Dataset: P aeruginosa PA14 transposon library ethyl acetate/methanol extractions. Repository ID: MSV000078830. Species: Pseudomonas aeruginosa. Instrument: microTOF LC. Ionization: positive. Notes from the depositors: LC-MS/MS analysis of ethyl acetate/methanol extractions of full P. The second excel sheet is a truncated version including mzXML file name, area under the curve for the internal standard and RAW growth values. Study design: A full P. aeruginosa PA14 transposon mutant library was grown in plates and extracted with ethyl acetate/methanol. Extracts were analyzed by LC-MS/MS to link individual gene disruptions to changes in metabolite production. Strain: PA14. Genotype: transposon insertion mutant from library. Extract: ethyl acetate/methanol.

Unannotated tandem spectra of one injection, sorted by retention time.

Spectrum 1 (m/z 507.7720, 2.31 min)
MZ	intensity %
474.212	27
473.226	27
364.180	38
363.174	43
346.155	32
345.163	25
329.180	22
328.179	31
320.180	22
314.168	79
266.122	76
237.115	32
235.117	52
217.115	100
201.109	18
191.078	23
181.095	22
110.074	29

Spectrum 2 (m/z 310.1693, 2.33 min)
MZ	intensity %
301.169	4
300.171	21
246.169	4
245.165	15
244.166	100
227.136	4
226.156	17
218.140	10
217.135	36
209.133	5
147.113	38
130.086	16
129.103	13
121.084	3
120.082	34
104.054	13
84.081	37
70.067	29

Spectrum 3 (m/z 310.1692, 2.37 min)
MZ	intensity %
300.175	9
245.141	10
244.165	100
227.138	10
226.151	15
218.138	16
217.133	49
209.131	7
166.078	5
153.101	8
151.120	5
147.111	57
130.089	16
129.106	11
120.082	30
104.050	18
84.081	28
70.066	13

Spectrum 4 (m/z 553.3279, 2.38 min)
MZ	intensity %
440.250	12
344.189	7
343.195	11
340.183	6
325.186	16
292.207	7
245.127	12
244.129	100
231.116	6
230.116	59
229.155	56
227.103	7
212.103	21
211.144	23
197.130	17
183.146	18
147.077	12
70.067	8

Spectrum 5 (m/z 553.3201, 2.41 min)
MZ	intensity %
553.318	11
440.253	15
343.195	19
326.193	9
325.184	30
309.145	17
308.159	10
290.141	9
245.132	9
244.131	58
239.146	11
231.118	13
230.117	50
229.156	100
212.103	33
211.148	21
184.101	10
183.152	18

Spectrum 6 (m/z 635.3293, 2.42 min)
MZ	intensity %
393.274	7
391.231	10
385.151	7
342.226	7
341.182	12
322.175	11
315.178	11
314.172	100
296.171	7
294.188	8
263.146	9
246.231	7
218.124	11
217.122	34
209.099	9
197.119	7
171.110	8
141.105	9

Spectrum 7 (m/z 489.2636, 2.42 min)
MZ	intensity %
417.658	13
376.174	15
341.188	25
279.134	47
263.135	50
262.116	23
261.122	74
247.132	14
245.128	34
233.129	100
212.150	16
211.144	49
183.143	35
167.090	13
147.073	18
136.071	32
98.056	13
70.067	22

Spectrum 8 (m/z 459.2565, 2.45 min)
MZ	intensity %
361.193	14
360.189	71
264.143	17
263.139	100
247.095	11
246.131	10
244.153	8
229.153	10
226.128	9
197.126	29
185.075	9
183.118	8
169.134	34
120.044	9
103.051	9
99.047	8
98.060	13
70.062	10

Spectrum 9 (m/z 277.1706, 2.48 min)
MZ	intensity %
264.132	19
263.132	20
239.136	31
238.176	15
229.159	28
212.101	45
211.146	35
196.069	19
195.075	84
193.139	16
184.109	39
178.050	18
167.081	100
125.072	32
122.064	27
114.093	20
86.095	45
70.067	70

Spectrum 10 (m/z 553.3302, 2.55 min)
MZ	intensity %
440.263	10
423.225	11
343.199	14
326.206	38
309.145	14
308.167	12
244.130	28
231.098	12
230.150	17
229.156	100
212.104	22
211.144	20
195.082	8
183.151	14
141.105	8
126.075	7
112.080	7
101.075	9

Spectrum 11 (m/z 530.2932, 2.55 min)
MZ	intensity %
383.221	7
365.201	6
337.230	6
313.142	6
302.152	6
286.167	6
245.126	8
230.154	7
229.156	100
218.134	13
215.140	7
198.123	5
181.168	5
155.082	10
127.092	12
120.079	8
86.103	6
70.062	6

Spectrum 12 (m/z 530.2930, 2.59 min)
MZ	intensity %
399.203	8
397.115	6
383.236	10
376.222	6
371.217	8
302.144	9
287.180	7
286.177	17
252.128	9
230.160	13
229.156	100
228.277	5
228.126	8
226.144	6
183.149	11
155.083	37
127.088	10
70.067	8

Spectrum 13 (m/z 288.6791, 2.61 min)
MZ	intensity %
251.146	45
234.135	9
223.155	92
206.126	14
181.108	9
180.148	11
179.140	8
178.134	79
130.071	10
129.106	15
116.073	22
113.094	8
111.076	16
110.072	100
102.090	11
84.057	11
79.056	8
70.066	19

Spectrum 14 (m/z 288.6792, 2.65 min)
MZ	intensity %
251.147	14
230.111	9
223.155	54
206.133	9
184.079	7
181.116	7
179.132	13
178.136	47
175.094	7
158.062	7
150.033	7
117.080	8
116.072	19
111.068	8
110.072	100
86.097	9
71.058	7
70.068	25

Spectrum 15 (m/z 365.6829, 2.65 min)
MZ	intensity %
342.187	12
331.182	8
318.138	9
258.096	10
244.164	54
242.147	13
226.149	9
217.133	26
217.061	9
209.127	11
175.119	9
167.082	100
147.118	15
139.083	9
129.099	9
120.079	18
104.050	9
70.064	21

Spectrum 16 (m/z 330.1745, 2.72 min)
MZ	intensity %
316.168	18
298.157	17
280.153	13
270.166	16
229.119	9
227.104	18
217.136	53
209.090	9
199.107	21
186.126	9
183.114	19
169.097	100
148.087	9
141.105	55
120.081	21
84.092	11
84.048	29
72.081	29

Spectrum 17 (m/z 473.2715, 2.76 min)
MZ	intensity %
439.149	8
345.651	11
268.080	9
263.141	17
247.132	8
245.135	16
234.121	9
230.152	13
229.154	100
219.985	9
217.134	33
211.154	8
183.147	15
182.121	9
177.107	10
136.048	9
133.067	8
70.059	14

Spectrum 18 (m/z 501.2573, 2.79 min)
MZ	intensity %
365.224	26
337.218	39
328.115	14
285.186	14
263.108	14
255.119	14
254.223	17
252.129	15
237.115	17
231.114	24
230.111	100
229.100	28
217.134	27
213.082	19
204.134	27
195.125	16
183.153	25
155.081	25

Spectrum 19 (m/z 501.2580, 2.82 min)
MZ	intensity %
365.219	11
337.224	28
301.190	19
269.163	9
261.122	20
252.134	27
245.131	14
240.171	8
233.127	23
231.116	10
230.115	100
217.135	13
213.085	31
204.142	10
183.149	38
155.081	41
136.073	18
70.068	11

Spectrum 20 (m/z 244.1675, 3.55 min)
MZ	intensity %
244.168	100
199.092	8
187.109	10
186.087	15
184.079	17
174.049	9
173.084	20
172.077	27
159.067	72
158.061	9
148.079	8
147.072	13
146.061	9
133.053	10
132.085	9
130.068	14
129.069	8
84.051	8

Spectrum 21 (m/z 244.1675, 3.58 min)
MZ	intensity %
244.169	100
242.154	6
184.080	7
181.039	6
175.058	7
174.053	6
173.075	10
172.079	17
168.092	4
161.081	7
160.073	10
159.068	88
158.053	5
153.061	7
146.069	5
130.071	6
92.070	5
68.017	6

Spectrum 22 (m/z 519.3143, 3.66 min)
MZ	intensity %
505.246	4
435.269	7
379.988	4
317.169	6
312.103	6
307.018	5
262.184	6
261.167	13
260.164	100
258.152	10
214.115	6
209.053	4
186.090	8
178.134	6
175.127	6
106.069	8

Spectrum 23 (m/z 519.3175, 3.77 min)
MZ	intensity %
426.142	4
421.209	4
409.247	5
366.127	5
336.130	4
331.077	3
298.154	3
285.114	5
261.167	14
260.310	3
260.163	100
258.153	19
244.195	4
225.158	3
172.095	4
168.171	4
159.073	3
114.113	4

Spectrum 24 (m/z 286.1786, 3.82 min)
MZ	intensity %
286.182	100
270.178	18
212.115	20
202.085	11
198.166	11
198.092	17
189.076	11
187.057	10
185.083	12
184.075	49
183.065	15
172.076	23
170.068	11
168.072	10
160.074	16
159.068	28
146.056	24
145.052	12

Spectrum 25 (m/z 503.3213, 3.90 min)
MZ	intensity %
441.316	7
402.225	7
366.445	10
298.137	7
297.022	10
280.196	7
260.165	96
246.072	12
245.180	14
244.170	100
242.152	8
241.216	9
228.143	8
172.071	7
159.073	8
145.070	9
116.069	13
94.069	9

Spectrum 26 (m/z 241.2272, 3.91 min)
MZ	intensity %
198.093	15
186.079	9
185.078	20
184.067	17
174.083	11
172.077	38
160.073	29
159.067	100
158.062	8
109.077	10
101.948	7

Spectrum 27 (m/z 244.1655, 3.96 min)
MZ	intensity %
244.169	100
242.152	16
228.123	6
212.106	8
202.072	6
200.110	8
190.130	10
189.077	11
187.075	5
186.052	35
185.090	12
184.081	7
175.060	15
172.074	28
170.020	9
160.068	24
159.068	45
118.062	6

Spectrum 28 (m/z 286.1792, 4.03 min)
MZ	intensity %
286.176	100
240.138	16
226.119	10
212.103	12
199.093	25
198.092	59
188.074	13
185.084	27
184.076	54
183.068	23
175.057	21
174.055	10
172.075	13
168.082	11
162.059	19
160.072	9
159.069	32
158.067	12

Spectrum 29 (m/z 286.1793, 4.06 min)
MZ	intensity %
286.180	100
240.144	8
226.117	7
212.105	10
199.095	8
198.091	39
196.075	6
185.083	11
184.076	42
183.069	18
176.068	7
172.077	20
162.056	24
160.073	7
159.069	41
158.057	11
156.080	11
146.056	12

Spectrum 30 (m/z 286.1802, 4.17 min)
MZ	intensity %
286.181	100
240.139	9
212.105	12
199.099	6
198.092	36
188.070	8
186.083	15
185.081	16
184.074	33
183.067	16
176.071	5
175.062	10
172.074	11
162.055	21
160.073	6
159.068	28
158.059	8
146.059	5
